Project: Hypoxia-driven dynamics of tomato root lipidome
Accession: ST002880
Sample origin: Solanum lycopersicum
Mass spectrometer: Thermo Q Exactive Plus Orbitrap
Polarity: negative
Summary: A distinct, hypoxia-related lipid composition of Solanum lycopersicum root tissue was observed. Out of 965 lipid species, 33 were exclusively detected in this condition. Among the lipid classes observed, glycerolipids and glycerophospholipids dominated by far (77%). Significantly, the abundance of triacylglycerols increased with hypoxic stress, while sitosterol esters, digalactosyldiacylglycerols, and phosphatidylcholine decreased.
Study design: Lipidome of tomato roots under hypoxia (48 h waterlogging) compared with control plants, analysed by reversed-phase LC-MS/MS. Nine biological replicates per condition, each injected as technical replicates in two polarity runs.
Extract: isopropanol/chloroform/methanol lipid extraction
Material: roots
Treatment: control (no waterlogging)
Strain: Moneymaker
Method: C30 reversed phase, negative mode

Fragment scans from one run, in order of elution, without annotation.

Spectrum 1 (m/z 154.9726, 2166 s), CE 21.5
m/e;RelativeIntensity
58.990;11
60.986;26
68.994;18
111.044;2
111.080;2
112.984;100

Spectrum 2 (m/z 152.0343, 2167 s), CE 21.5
m/e;RelativeIntensity
68.098;3
78.958;5
82.013;3
108.044;9
122.036;3
152.034;100

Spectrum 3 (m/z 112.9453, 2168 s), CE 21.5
m/e;RelativeIntensity
68.994;100

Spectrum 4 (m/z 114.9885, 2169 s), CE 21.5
m/e;RelativeIntensity
57.033;4
59.049;7
68.994;100
71.012;8
97.930;5
99.924;29
114.989;7

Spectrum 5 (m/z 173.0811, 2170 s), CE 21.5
m/e;RelativeIntensity
59.012;6
76.957;4
78.953;5
111.080;63
112.984;13
127.112;5
129.091;6
155.886;3
156.894;3
173.081;100

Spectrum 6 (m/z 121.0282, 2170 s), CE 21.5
m/e;RelativeIntensity
69.952;2
94.028;5
107.970;2
108.932;2
121.028;100

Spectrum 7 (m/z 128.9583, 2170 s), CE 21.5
m/e;RelativeIntensity
50.971;16
85.028;100
101.023;44

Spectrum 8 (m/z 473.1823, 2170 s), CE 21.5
m/e;RelativeIntensity
68.994;9
69.911;17
69.915;20
97.871;4
112.984;100
118.103;4
139.157;3

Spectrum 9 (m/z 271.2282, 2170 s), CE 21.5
m/e;RelativeIntensity
59.012;3
68.994;2
112.984;88
271.228;100

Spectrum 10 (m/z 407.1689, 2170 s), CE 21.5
m/e;RelativeIntensity
68.994;6
112.984;100
251.071;3

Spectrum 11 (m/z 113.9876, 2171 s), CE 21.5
m/e;RelativeIntensity
57.033;3
59.049;6
68.994;100
69.998;85
113.988;17

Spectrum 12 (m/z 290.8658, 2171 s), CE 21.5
m/e;RelativeIntensity
112.984;3
164.888;11
258.848;3
258.876;100
290.866;3
